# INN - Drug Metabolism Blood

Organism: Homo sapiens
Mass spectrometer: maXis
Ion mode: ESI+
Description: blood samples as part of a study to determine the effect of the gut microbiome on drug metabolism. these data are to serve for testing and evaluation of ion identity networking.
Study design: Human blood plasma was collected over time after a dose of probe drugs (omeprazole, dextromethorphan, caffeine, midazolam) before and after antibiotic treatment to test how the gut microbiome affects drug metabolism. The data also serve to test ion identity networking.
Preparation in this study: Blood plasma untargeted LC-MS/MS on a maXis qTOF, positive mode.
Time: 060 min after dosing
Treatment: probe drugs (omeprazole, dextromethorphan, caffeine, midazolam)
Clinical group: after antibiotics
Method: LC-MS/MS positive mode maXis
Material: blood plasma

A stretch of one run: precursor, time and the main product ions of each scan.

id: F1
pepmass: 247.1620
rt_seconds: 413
masses: [80.947,124.058,124.087,125.090,148.089,148.134,176.068,187.094,199.981,240.865]
heights: [3,6,100,22,3,6,4,6,5,6]

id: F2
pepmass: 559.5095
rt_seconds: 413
masses: [123.042,135.986,180.992,220.840,228.894,291.844,300.803,308.295,316.913,350.808,377.864,432.709,452.822,536.304,536.441,556.090,556.330,559.514]
heights: [11,8,11,8,8,8,8,11,9,10,10,8,9,11,9,12,9,100]

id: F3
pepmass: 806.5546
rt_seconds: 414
masses: [90.974,146.981,184.073,357.941,445.152,446.341,471.817,623.501,624.515,626.508,640.727,746.502,747.488,749.680,767.608,772.179,802.687,804.565]
heights: [26,61,86,28,31,33,27,100,60,29,27,41,61,33,43,27,28,48]

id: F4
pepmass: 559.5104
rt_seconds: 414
masses: [90.976,213.984,216.920,247.950,258.178,283.976,324.806,356.143,357.138,367.193,371.234,401.816,431.064,450.871,472.906,556.379,557.268,557.470]
heights: [80,76,78,78,47,76,59,49,59,100,57,63,47,49,57,71,55,63]

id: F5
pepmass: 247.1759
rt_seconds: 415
masses: [80.947,118.968,123.911,124.087,125.085,163.094,163.962,164.960,165.113,187.995,189.116,206.137,206.964,206.987,207.146,222.859,223.869,232.865]
heights: [21,3,3,100,6,4,4,4,7,3,14,11,4,2,3,3,3,4]

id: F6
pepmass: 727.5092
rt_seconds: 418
masses: [80.947,173.145,198.860,313.146,357.202,369.776,404.984,444.697,450.898,466.810,520.235,587.540,659.600,663.457,685.436,686.444,687.435,725.540]
heights: [8,6,7,5,8,6,10,6,8,7,6,10,5,5,100,24,12,7]

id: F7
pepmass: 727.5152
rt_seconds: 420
masses: [216.114,308.292,325.163,338.273,339.298,390.280,497.855,539.027,588.562,608.391,682.922,685.150,685.441,686.451,687.438,687.964,725.146,727.510]
heights: [13,14,13,9,10,10,10,9,14,12,8,9,100,67,15,10,17,37]

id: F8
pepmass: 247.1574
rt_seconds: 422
masses: [83.062,90.979,124.086,125.068,125.089,148.090,158.986,163.970,199.986,205.040,206.139,220.880]
heights: [3,4,100,4,7,3,4,3,3,3,15,2]

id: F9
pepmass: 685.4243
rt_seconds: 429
masses: [80.951,118.072,151.073,200.945,215.978,239.093,266.989,284.900,298.781,324.808,325.979,331.811,355.063,418.984,429.110,430.084,570.398,609.395]
heights: [41,43,43,43,50,73,73,41,49,52,59,48,100,41,51,76,60,41]

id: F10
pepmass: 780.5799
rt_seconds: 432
masses: [86.095,130.000,146.982,184.072,185.073,191.907,226.956,278.860,355.071,452.854,465.227,575.497,576.328,597.488,598.489,721.475,722.472,777.531]
heights: [23,11,27,100,10,8,12,8,9,9,8,18,9,77,31,60,24,9]

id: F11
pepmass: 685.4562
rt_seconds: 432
masses: [148.981,162.909,225.044,227.038,239.100,255.930,299.054,301.182,341.020,359.024,429.091,430.087,489.059,550.804,569.383,570.377,628.519,683.496]
heights: [38,42,33,31,31,35,64,32,53,100,63,32,54,33,65,58,51,38]

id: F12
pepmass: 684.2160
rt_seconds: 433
masses: [138.904,196.932,206.895,214.116,239.088,267.993,300.968,337.344,357.083,404.740,429.103,430.079,484.997,569.395,609.419,624.580,664.488,684.211]
heights: [46,51,43,49,47,47,43,51,68,51,69,46,65,100,47,46,53,81]

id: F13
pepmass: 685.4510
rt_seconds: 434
masses: [82.946,193.083,239.089,315.999,317.905,320.976,334.005,336.130,341.015,344.863,357.050,357.151,361.026,367.144,466.932,518.769,649.526,683.808]
heights: [65,59,57,59,57,57,65,61,100,61,57,61,63,67,63,83,67,91]

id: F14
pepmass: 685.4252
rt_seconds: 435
masses: [216.926,281.050,312.919,361.323,377.224,378.188,388.970,400.825,402.983,403.329,405.348,418.949,429.086,547.040,643.981,644.499,652.859,680.987]
heights: [98,73,63,57,59,59,78,75,67,82,80,59,65,86,67,100,90,78]

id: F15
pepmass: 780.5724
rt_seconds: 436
masses: [146.980,147.987,184.072,235.911,415.993,465.230,478.327,493.315,502.317,519.069,575.501,597.481,598.482,619.142,721.478,722.483,766.898,777.523]
heights: [11,6,100,6,7,7,6,5,5,6,11,29,24,5,13,30,8,6]

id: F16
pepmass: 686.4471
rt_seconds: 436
masses: [82.948,223.066,228.893,239.097,245.907,278.935,297.888,299.082,300.797,364.788,374.989,429.744,450.829,498.032,621.522,644.012,649.482,651.221]
heights: [72,57,59,100,81,54,70,70,57,70,76,57,50,57,48,72,78,52]

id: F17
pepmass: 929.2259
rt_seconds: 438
masses: [288.946,299.054,355.068,356.074,357.069,371.100,373.095,374.121,375.087,431.080,432.688,447.122,449.134,512.814,653.163,724.667,781.569,929.227]
heights: [13,15,15,11,14,30,18,11,16,22,15,14,17,11,13,11,14,100]

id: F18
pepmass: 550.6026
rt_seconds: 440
masses: [80.949,100.111,142.940,143.939,159.997,197.975,208.897,209.026,223.851,298.343,363.919,380.914,392.045,423.192,462.144,469.311,529.299,534.479]
heights: [60,26,57,19,17,25,33,19,17,100,15,16,20,20,18,23,16,25]

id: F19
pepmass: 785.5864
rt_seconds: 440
masses: [96.090,96.920,125.003,127.088,146.981,184.045,184.072,185.074,409.113,528.334,576.509,599.488,621.481,721.490,722.488,781.544,782.569,785.598]
heights: [3,3,5,3,6,3,100,12,3,3,7,4,3,4,3,5,7,10]

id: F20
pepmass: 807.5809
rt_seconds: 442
masses: [86.098,105.067,124.937,146.981,184.072,254.826,504.341,601.533,601.599,621.479,623.509,625.512,746.780,747.496,748.493,758.515,804.565,805.580]
heights: [26,12,16,36,100,14,14,25,12,25,23,29,18,24,15,15,19,14]

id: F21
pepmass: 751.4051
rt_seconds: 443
masses: [124.998,184.080,218.918,247.160,273.101,341.065,389.344,447.169,474.140,488.817,521.226,693.292,694.360,709.383,710.338,710.384,711.379,712.386]
heights: [9,16,10,9,9,12,12,9,11,9,10,9,18,100,11,38,62,30]

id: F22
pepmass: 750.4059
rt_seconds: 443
masses: [157.101,195.004,206.891,216.928,291.018,338.067,343.115,410.854,471.148,472.146,693.353,694.355,696.492,709.382,710.312,710.389,711.384,712.369]
heights: [11,13,12,15,12,18,18,18,16,15,16,20,14,100,22,64,80,31]

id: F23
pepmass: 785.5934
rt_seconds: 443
masses: [86.098,124.998,146.981,184.072,185.073,576.506,598.486,729.494,781.554,782.561,783.563,785.585]
heights: [3,6,6,100,9,2,3,2,14,14,5,29]

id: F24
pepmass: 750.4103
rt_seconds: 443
masses: [95.083,99.115,164.900,179.102,226.952,248.887,251.075,255.042,331.148,369.350,693.348,695.342,709.384,710.385,711.285,711.382,712.375,746.254]
heights: [7,7,6,7,10,7,7,10,8,7,14,9,100,28,7,46,17,7]

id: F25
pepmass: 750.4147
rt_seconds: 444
masses: [121.104,146.971,191.023,216.920,219.093,255.078,261.957,334.904,385.098,613.560,693.347,694.355,709.383,710.312,710.375,711.378,712.376,747.417]
heights: [7,6,7,12,6,6,7,9,6,16,10,15,100,7,28,51,21,7]

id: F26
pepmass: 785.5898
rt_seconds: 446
masses: [86.096,124.997,146.980,184.072,185.075,723.476,781.556,782.572,783.590,785.587]
heights: [2,3,6,100,7,4,9,8,2,14]

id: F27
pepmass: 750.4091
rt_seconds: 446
masses: [184.074,226.946,307.864,321.088,331.143,412.852,547.860,613.558,655.308,693.349,694.348,695.352,709.386,710.384,711.386,712.377,713.399,729.443]
heights: [6,7,5,5,10,5,6,6,7,28,6,18,100,81,47,7,5,5]

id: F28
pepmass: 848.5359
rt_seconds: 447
masses: [142.943,146.982,158.964,200.950,216.926,226.950,346.810,575.500,577.510,597.474,599.532,721.474,722.472,723.465,780.548,781.546,782.555,845.619]
heights: [13,39,16,14,11,13,11,13,10,40,10,12,22,14,100,39,12,11]

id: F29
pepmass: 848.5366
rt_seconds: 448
masses: [146.980,200.955,226.949,516.793,575.502,597.435,597.484,598.493,720.019,721.482,722.482,723.477,780.546,781.552,781.598,782.552,785.011,848.539]
heights: [49,15,23,8,24,11,65,10,9,32,22,9,100,50,30,24,8,45]

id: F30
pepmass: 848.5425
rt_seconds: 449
masses: [146.981,200.947,226.948,265.959,336.920,430.922,575.498,576.500,577.867,597.483,598.482,721.488,722.487,780.555,781.556,782.562,783.573,848.544]
heights: [16,19,19,7,7,7,16,9,7,29,16,28,21,100,44,15,9,29]

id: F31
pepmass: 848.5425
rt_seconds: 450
masses: [140.068,146.983,158.961,184.071,226.951,446.814,465.235,567.572,576.521,597.489,598.491,721.479,722.486,726.563,780.547,781.553,782.522,848.542]
heights: [6,39,18,7,28,6,6,15,15,19,14,34,12,12,100,44,9,29]

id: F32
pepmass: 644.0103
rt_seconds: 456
masses: [125.061,365.826,367.863,386.776,431.173,438.733,444.223,461.739,534.427,539.078,545.727,565.197,574.887,582.674,592.535,621.686,622.710,644.012]
heights: [10,7,6,12,9,6,10,8,8,19,9,7,10,7,7,9,16,100]

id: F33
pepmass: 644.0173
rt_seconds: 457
masses: [150.928,161.867,178.970,220.936,244.862,326.915,377.810,390.227,401.785,510.055,531.040,537.670,542.901,551.269,561.064,568.686,578.614,644.013]
heights: [7,12,7,6,10,12,11,9,9,8,14,9,9,10,8,6,12,100]
